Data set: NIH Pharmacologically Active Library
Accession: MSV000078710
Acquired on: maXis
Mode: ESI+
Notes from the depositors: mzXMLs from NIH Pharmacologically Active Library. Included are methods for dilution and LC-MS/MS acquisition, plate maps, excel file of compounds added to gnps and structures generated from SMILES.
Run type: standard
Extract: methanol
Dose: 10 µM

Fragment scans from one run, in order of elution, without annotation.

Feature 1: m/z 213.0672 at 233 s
[[140.0496:100];[167.0629:67];[185.0715:53];[168.0613:17];[116.0519:12];[141.0518:11];[166.0557:11];[142.9650:10];[153.0656:7];[73.0141:7];[174.9850:7];[83.0642:6];[186.0709:6];[159.0575:6];[128.1447:6];[159.0801:5];[195.0585:5];[187.0739:5];[142.1054:5];[67.0411:4];[189.8170:4]]

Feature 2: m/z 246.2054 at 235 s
[[189.1389:100];[229.1704:74];[145.1012:47];[246.2037:44];[230.1756:29];[175.1477:28];[133.1009:26];[161.1315:23];[160.1246:21];[119.0863:19];[105.0685:19];[215.1569:18];[146.1035:18];[147.1149:17];[190.1403:12];[131.0865:9];[159.1160:9];[176.1511:8];[162.1346:8];[121.0998:8];[134.1030:7];[130.0771:7];[187.0848:6];[231.1791:6];[49.9581:6];[148.1161:6];[173.1076:6];[229.2068:6];[119.0238:5];[135.1182:5];[188.0785:5];[107.0844:5];[120.0916:5];[200.1364:5];[238.2213:5];[116.0612:4]]

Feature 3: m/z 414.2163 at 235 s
[[154.1253:100];[183.0863:44];[401.1654:44];[202.1079:42];[263.0821:42];[308.9108:39];[230.1171:38];[272.1290:37];[259.1609:36];[193.0859:35];[145.0860:34];[124.1108:34];[197.0889:34];[144.0786:33];[168.0871:33];[296.0281:33];[388.1128:33];[130.9970:32];[253.0172:31];[258.0631:31];[293.1586:31];[200.0646:31];[155.1276:30];[325.7717:30];[143.0340:28];[298.1104:28];[190.9347:27];[259.1193:27];[197.0050:26];[215.0790:26];[311.1606:26];[345.2332:26];[327.1562:25];[313.1615:24];[403.1914:24];[389.1879:23]]

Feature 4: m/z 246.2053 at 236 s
[[189.1389:100];[229.1707:98];[246.2043:68];[145.1019:50];[230.1765:46];[175.1482:41];[133.1004:39];[160.1253:35];[161.1321:33];[119.0853:33];[147.1168:22];[190.1450:21];[146.1036:18];[135.1200:17];[131.0869:15];[105.0699:12];[215.1552:9];[173.1046:9];[176.1509:8];[118.0785:8];[231.1788:8];[187.1262:8];[133.1356:7];[117.0728:7];[162.1346:6];[128.0627:6];[172.1154:5];[212.2107:5];[220.1198:5];[197.8692:5];[159.1206:5];[91.0570:4];[134.9190:4];[72.0546:4];[99.0200:4];[243.9382:4]]

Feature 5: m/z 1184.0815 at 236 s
[[263.0792:100];[264.0820:26];[259.0568:21];[943.9662:11];[1086.6061:6];[208.2170:6];[222.7588:6];[204.0934:6];[88.0901:6];[260.8875:6];[433.8956:6];[146.0345:6];[144.1096:6];[944.0123:6];[260.0562:5];[132.9519:5];[827.1680:5];[107.9736:5];[375.3239:5];[421.2124:5];[52.9879:5];[245.1021:5];[775.8816:5];[791.2581:5];[1072.6245:5];[142.8437:4];[263.0168:4];[265.0834:4];[132.9886:4];[935.2791:4]]

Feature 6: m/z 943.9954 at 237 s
[[943.9935:100];[369.9260:35];[335.9697:34];[686.4885:27];[751.8439:27];[646.3707:26];[499.0215:25];[669.7792:25];[170.9645:24];[395.0522:23];[508.0115:22];[329.2474:21];[910.8622:21];[739.4095:20];[592.0585:19];[380.9473:19];[497.2270:19];[553.3739:19];[578.9258:18];[758.0946:18];[632.2301:17];[672.6771:17];[811.2916:17];[862.8804:17];[679.9337:16];[463.0543:15];[268.8524:14];[606.6074:14];[752.7993:14];[468.7593:14];[778.7892:14];[916.9271:14];[241.9063:13];[520.8813:13];[750.8674:13];[567.0774:12]]

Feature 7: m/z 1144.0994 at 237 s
[[223.0945:100];[943.9930:28];[224.0948:23];[133.9866:10];[887.4085:10];[225.1505:10];[163.1372:9];[135.0022:9];[225.1027:9];[861.3669:9];[222.1562:9];[220.0491:8];[236.1501:8];[944.9874:8];[302.2206:7];[521.0676:7];[208.1452:7];[301.2077:7];[617.7463:6];[1055.9764:6];[720.1989:6];[944.2234:6];[946.0346:6];[104.0048:6];[949.2144:6];[474.2349:6];[724.8318:6];[967.3031:6];[180.1326:6];[225.9545:6];[658.8323:5];[771.1046:5];[224.1362:5];[223.2195:5];[651.0597:4];[774.9892:4]]

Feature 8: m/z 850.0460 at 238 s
[[808.0029:100];[675.9746:24];[808.0804:20];[618.6914:19];[809.0081:19];[563.9594:18];[393.0374:17];[731.1846:16];[676.9995:15];[614.5992:15];[338.0267:15];[324.9783:14];[676.0521:14];[495.9452:14];[538.9506:13];[671.4078:13];[293.0359:13];[498.4571:13];[807.2207:13];[135.0068:12];[183.9538:12];[175.9928:12];[339.9432:12];[465.8294:12];[583.9677:12];[586.8013:12];[694.7158:12];[212.9129:11];[319.9248:11];[609.3359:11];[401.0323:11];[536.2417:11];[449.9614:11];[808.2615:11];[278.9444:10];[335.1020:10]]

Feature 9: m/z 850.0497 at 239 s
[[807.9939:100];[808.9918:40];[675.9456:30];[175.9976:28];[564.0436:26];[675.9858:24];[563.9854:24];[352.2803:23];[339.9546:20];[634.2938:20];[657.5050:20];[659.0165:20];[221.0896:20];[309.8386:20];[319.9178:20];[523.1962:20];[608.1723:19];[543.9709:19];[411.9629:18];[612.2924:18];[299.9311:18];[501.0110:18];[523.9612:18];[694.0027:18];[538.7260:17];[359.9345:17];[412.2861:17];[808.1995:17];[589.8718:16];[590.1763:16];[723.5734:16];[143.9233:16];[677.9943:16];[214.0616:15];[328.7638:15];[354.9076:15]]

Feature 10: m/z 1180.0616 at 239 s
[[259.0579:100];[260.0579:41];[943.9849:37];[224.1035:24];[205.0100:22];[255.1078:19];[944.9884:18];[367.2476:18];[543.2053:18];[261.1063:17];[617.7563:17];[457.8697:16];[786.3392:16];[741.8851:15];[951.3989:15];[357.9436:15];[611.9280:15];[803.8881:14];[914.7650:14];[923.7441:14];[575.3878:13];[881.2593:13];[261.0516:13];[263.0848:13];[257.1081:12];[947.8232:11];[1117.1482:11];[662.7720:11];[973.6525:11];[888.0196:10];[462.9859:10];[905.9136:10];[259.8054:9];[229.8305:9];[772.7084:9];[945.7839:9]]

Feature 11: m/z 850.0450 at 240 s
[[807.9970:100];[808.9970:66];[655.9847:27];[644.7982:22];[359.9535:21];[185.9487:21];[268.9112:21];[427.9546:20];[175.9870:19];[675.9874:19];[563.9613:18];[278.8747:17];[146.0610:17];[239.9632:17];[445.4388:17];[543.9564:17];[657.6888:16];[747.9474:16];[431.9451:16];[694.0081:16];[131.1224:15];[451.7111:15];[523.9431:15];[528.8107:15];[842.4357:15];[608.9089:14];[548.9446:14];[572.9508:14];[156.9561:13];[583.9654:13];[767.9744:13];[812.8743:13];[267.0281:12];[451.9504:12];[671.7795:12];[391.8783:12]]

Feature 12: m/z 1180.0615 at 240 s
[[259.0602:100];[260.0637:35];[943.9838:30];[216.1224:17];[862.8107:12];[950.6134:11];[241.0583:10];[873.7776:10];[945.0454:10];[135.0092:10];[259.1254:10];[465.2327:10];[938.8008:10];[833.1838:9];[944.9518:9];[215.9937:9];[762.8480:9];[257.1272:9];[241.9683:9];[865.9588:8];[933.3326:8];[263.0800:8];[789.9880:8];[985.8380:8];[988.8898:8];[1043.9429:8];[840.7266:8];[386.6674:7];[1137.2078:7];[1119.3979:7];[942.8361:7];[921.9848:7];[945.8514:7];[738.0574:6];[1009.6074:6];[385.8890:6]]

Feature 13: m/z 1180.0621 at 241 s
[[259.0589:100];[943.9792:33];[260.0669:16];[263.0931:8];[945.9922:8];[110.1122:8];[435.9088:7];[259.1354:7];[100.0367:6];[418.9567:6];[849.4401:6];[131.0950:6];[640.8723:6];[204.1077:6];[759.1614:6];[133.9775:5];[762.6611:5];[470.9037:5];[764.1404:5];[1113.2734:5];[132.9864:5];[331.2151:5];[724.2536:5];[797.4737:5];[122.9490:5];[565.9597:5];[793.3873:5];[261.0581:5];[945.0049:5];[67.9339:5];[847.7993:5];[134.9815:5];[345.1039:5];[889.7346:5];[262.0205:4];[259.0970:4]]

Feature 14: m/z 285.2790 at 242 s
[[245.2020:100];[189.1394:69];[202.1137:63];[229.1749:58];[246.2055:49];[102.0453:47];[175.9923:42];[197.1364:39];[121.0015:38];[283.2256:33];[208.1137:32];[139.1281:30];[143.0174:30];[155.0841:30];[116.9593:29];[152.9279:29];[125.0634:28];[184.1065:28];[219.0701:27];[144.0833:26];[170.0932:26];[161.1275:26];[184.9649:26];[185.9786:26];[230.1806:26];[160.1237:24];[197.1113:24];[266.1832:24];[283.2664:24];[119.0869:23];[211.1249:22];[176.1534:21];[225.0371:20];[229.0647:20];[124.0195:19];[146.0947:18]]

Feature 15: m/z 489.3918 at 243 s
[[245.2004:100];[246.1997:65];[152.0554:18];[172.8721:18];[235.9689:17];[240.9539:16];[301.8921:16];[176.1507:15];[149.8180:15];[336.8642:15];[245.1240:14];[247.2068:14];[457.2482:13];[292.9168:13];[230.1716:13];[297.0873:13];[111.0792:12];[419.1971:12];[454.1169:12];[165.0161:12];[464.2458:12];[133.0989:11];[410.8487:11];[121.0650:11];[378.8720:10];[183.7812:10];[323.2263:10];[461.3216:10];[315.1230:10];[428.8444:10];[125.8324:9];[189.1349:9];[405.2443:9];[148.1782:8];[449.3454:8]]

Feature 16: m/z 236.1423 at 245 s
[[142.1223:100];[136.0488:35];[116.0677:22];[156.9760:18];[199.9379:18];[64.9457:16];[124.0173:16];[124.1125:15];[149.0152:15];[133.0690:14];[138.0463:14];[136.0658:13];[59.0104:11];[81.0647:11];[116.9764:10];[184.9675:8]]

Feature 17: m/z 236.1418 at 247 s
[[142.1239:100];[136.0519:84];[138.0518:19];[124.1190:14];[107.0858:13];[125.1123:13];[222.1059:13];[53.9850:13];[137.0520:12];[199.8508:12];[174.9851:12];[205.0870:11];[91.0037:11];[123.1190:11];[118.9653:9];[54.0450:6];[104.9569:5];[230.9936:4]]

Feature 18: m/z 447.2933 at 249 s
[[447.2957:100];[162.9238:29];[259.0521:28];[326.3074:27];[355.2227:27];[188.9571:25];[228.1229:25];[239.2208:25];[307.2307:24];[359.2496:23];[305.1411:22];[151.0068:21];[316.0352:21];[120.0423:21];[389.2038:21];[410.3165:21];[219.0465:20];[244.1684:20];[306.1676:20];[319.8823:20];[130.9994:19];[136.1169:19];[326.1815:19];[364.2331:19];[239.7537:18];[131.8344:18];[291.1008:18];[323.2621:18];[333.7810:18];[394.2736:18];[363.2652:17];[386.1550:17];[158.9723:15];[184.0862:15];[227.0330:13];[230.1293:13]]

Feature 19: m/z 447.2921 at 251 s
[[447.2937:100];[357.8722:33];[143.0936:30];[184.0808:28];[393.2034:26];[226.1552:25];[193.1413:23];[233.9554:22];[325.2369:22];[349.2016:21];[414.0542:21];[297.2521:20];[285.1919:19];[305.8995:19];[431.2466:18];[331.2152:18];[351.0339:18];[359.2478:17];[218.9582:17];[417.2232:17];[183.1181:16];[202.1173:16];[293.0191:16];[331.0160:16];[429.8425:16];[216.1166:15];[295.9633:14];[358.3355:13];[375.1776:13];[438.3057:13];[316.9452:12];[354.9527:10];[330.7554:9];[273.1150:8]]

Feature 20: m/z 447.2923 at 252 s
[[447.2929:100];[211.1972:35];[445.2371:30];[147.1237:29];[150.9334:29];[208.0706:26];[445.2981:26];[273.1116:25];[224.9147:23];[445.4765:23];[120.0619:22];[374.2837:21];[311.0379:20];[363.2423:19];[408.1703:15];[271.0893:15];[271.1548:15];[336.8605:9];[295.1898:6]]

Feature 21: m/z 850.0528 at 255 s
[[807.9943:100];[563.9596:22];[543.9394:16];[808.9948:14];[359.9532:13];[370.0905:11];[431.9946:11];[322.2107:11];[322.8648:11];[808.1877:10];[645.8191:10];[653.3265:10];[132.9886:10];[478.2437:10];[676.9630:10];[571.1415:9];[346.8732:9];[391.9174:9];[589.0355:9];[418.9401:9];[269.0253:9];[809.9903:9];[439.8442:8];[451.9689:8];[237.1047:8];[675.9719:8];[246.9220:8];[402.7079:8];[358.9872:8];[471.9750:8];[461.9884:7];[464.1812:7];[562.1730:7];[600.8319:7];[288.0051:7];[456.8479:7]]

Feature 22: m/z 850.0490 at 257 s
[[808.0019:100];[809.0223:39];[232.9335:20];[543.9985:20];[563.9619:18];[92.0337:17];[173.9965:16];[619.1122:16];[185.9948:16];[337.9525:16];[504.8538:16];[677.0097:15];[806.5422:15];[432.9176:15];[565.8883:15];[388.9871:14];[695.9857:14];[847.6828:14];[524.9364:13];[655.9490:13];[418.1136:13];[806.8926:13];[302.0337:12];[447.0235:12];[564.8472:12];[630.4047:12];[319.9468:12];[543.9475:12];[649.0856:12];[811.0002:12];[422.9828:12];[675.9783:12];[751.4128:12];[336.1339:11];[496.2687:11];[635.9738:11]]

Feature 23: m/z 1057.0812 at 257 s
[[943.9881:100];[504.4380:42];[426.0666:37];[137.0798:34];[943.9427:33];[573.3698:31];[837.6531:31];[846.1422:31];[136.0711:31];[555.5390:31];[806.2144:31];[323.1609:29];[204.1389:28];[582.7872:28];[600.7636:28];[987.7630:27];[883.5351:26];[366.9919:26];[288.1233:25];[373.9409:24];[751.5710:24];[819.8798:24];[853.0630:23];[747.1307:22];[943.8442:22];[367.9991:22];[646.1176:22];[586.8156:21];[922.0024:21];[651.6793:20];[437.9304:19];[501.0910:19];[794.9965:19];[689.0878:19];[718.4853:19];[1014.6913:17]]

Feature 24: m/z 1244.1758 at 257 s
[[943.9842:100];[322.1612:34];[865.6010:24];[884.0854:23];[323.1547:22];[715.7138:21];[1083.2362:21];[836.0064:20];[133.9106:19];[770.8281:19];[118.1352:18];[203.0512:17];[342.1853:17];[825.8574:17];[726.6815:17];[1110.5583:17];[324.1678:16];[945.9903:16];[980.3957:16];[944.1071:15];[944.9461:15];[139.0771:15];[510.3333:15];[933.7456:15];[938.9040:15];[577.7866:14];[859.1310:14];[884.9141:14];[325.2653:13];[602.7556:13];[323.1903:13];[554.7371:13];[749.1939:13];[326.0555:12];[944.9959:12];[1203.7123:12]]

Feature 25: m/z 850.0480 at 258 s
[[807.9963:100];[175.9869:40];[675.9807:25];[526.9265:21];[360.8941:19];[809.0202:18];[167.0111:18];[319.9403:18];[95.0073:17];[348.9782:17];[323.1543:17];[676.9941:17];[741.4728:17];[250.9099:17];[486.8302:17];[237.9326:16];[270.1691:16];[681.0446:16];[543.9706:15];[567.9545:15];[809.0040:15];[352.8257:14];[360.2516:14];[383.9598:14];[451.9596:14];[140.0293:14];[356.2021:14];[423.8920:14];[782.5037:14];[132.9863:13];[341.1368:13];[388.2970:13];[495.9540:13];[627.7241:13];[655.9668:13];[623.3884:13]]

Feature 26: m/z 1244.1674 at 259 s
[[943.9814:100];[944.9844:30];[323.1583:24];[947.7186:19];[261.1219:18];[325.1648:17];[603.9974:17];[1229.7112:17];[324.1069:16];[322.1659:16];[324.1858:15];[715.0378:15];[624.2931:15];[942.5605:15];[954.9932:15];[341.1809:14];[993.6328:14];[203.0994:14];[721.9731:14];[395.8913:14];[879.5404:14];[324.1535:13];[397.0326:13];[796.6135:13];[852.2900:13];[1051.8153:13];[102.9419:12];[514.1577:12];[1067.7671:12];[343.1690:12];[943.5446:12];[916.2280:11];[665.8137:11];[899.2462:11];[341.1552:10];[945.9426:10]]

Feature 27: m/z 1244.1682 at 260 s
[[943.9845:100];[945.0013:24];[932.9186:20];[506.6083:18];[560.9562:15];[341.1772:14];[945.9782:13];[300.1619:13];[365.1872:12];[261.1029:12];[323.1615:12];[946.0527:12];[135.0045:12];[324.1727:11];[978.4522:11];[943.6668:11];[898.1542:11];[839.8376:10];[885.5180:10];[949.8030:10];[954.9562:10];[704.8876:10];[922.0266:10];[451.5247:9];[237.1105:9];[306.2788:9];[949.6128:9];[388.0617:9];[642.0968:9];[768.0400:9];[834.9766:9];[847.5032:8];[931.2051:8];[324.1627:7];[677.0304:7];[717.9199:7]]

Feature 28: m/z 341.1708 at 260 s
[[169.0754:100];[147.0826:48];[215.0257:44];[146.1042:35];[213.0316:35];[120.0596:34];[283.1652:34];[98.0992:32];[172.0853:32];[186.1036:31];[112.1154:31];[227.1438:30];[91.9631:29];[176.1163:29];[252.0745:28];[95.0927:27];[160.9279:26];[258.1014:26];[159.0826:25];[196.8123:25];[259.0231:25];[182.0851:24];[130.0828:24];[185.0108:24];[198.0134:24];[145.9936:23];[189.1348:22];[225.1325:22];[129.0611:22];[213.1452:22];[200.9946:21];[237.1503:21];[199.1029:20];[203.0285:19];[282.2616:19];[214.0440:19]]

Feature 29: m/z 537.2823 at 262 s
[[237.1113:100];[238.1169:36];[236.1637:17];[56.9118:16];[236.1186:16];[358.1243:16];[291.0870:15];[171.0139:15];[364.8675:15];[239.1222:13];[204.2128:13];[227.9274:13];[269.8911:13];[301.1800:13];[163.1321:12];[346.9326:12];[282.1480:12];[63.0905:12];[237.1653:12];[241.1083:12];[390.6735:12];[453.9132:12];[494.9396:12];[227.1198:11];[371.1520:11];[190.2039:11];[234.1471:11];[431.0438:11];[432.9426:11];[239.0883:10];[312.9608:10];[313.8275:10];[223.9337:9];[360.8185:9];[521.2994:9];[231.1932:9]]

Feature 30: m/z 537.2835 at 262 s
[[237.1110:100];[395.1601:34];[134.9906:26];[236.1629:26];[236.9052:26];[454.9229:26];[120.0335:25];[152.9352:25];[164.9342:24];[193.0554:24];[236.9634:23];[403.0555:22];[154.9923:21];[385.0370:20];[249.1350:20];[298.2306:20];[320.9294:20];[124.0903:19];[156.9410:19];[213.1133:19];[301.1869:19];[366.2755:19];[444.0450:19];[234.9640:18];[257.9192:18];[272.9010:18];[530.3998:18];[136.9843:18];[211.9440:18];[163.1677:17];[238.1107:17];[331.9724:17];[383.8429:17];[389.9185:17];[397.2230:17];[225.0609:16]]
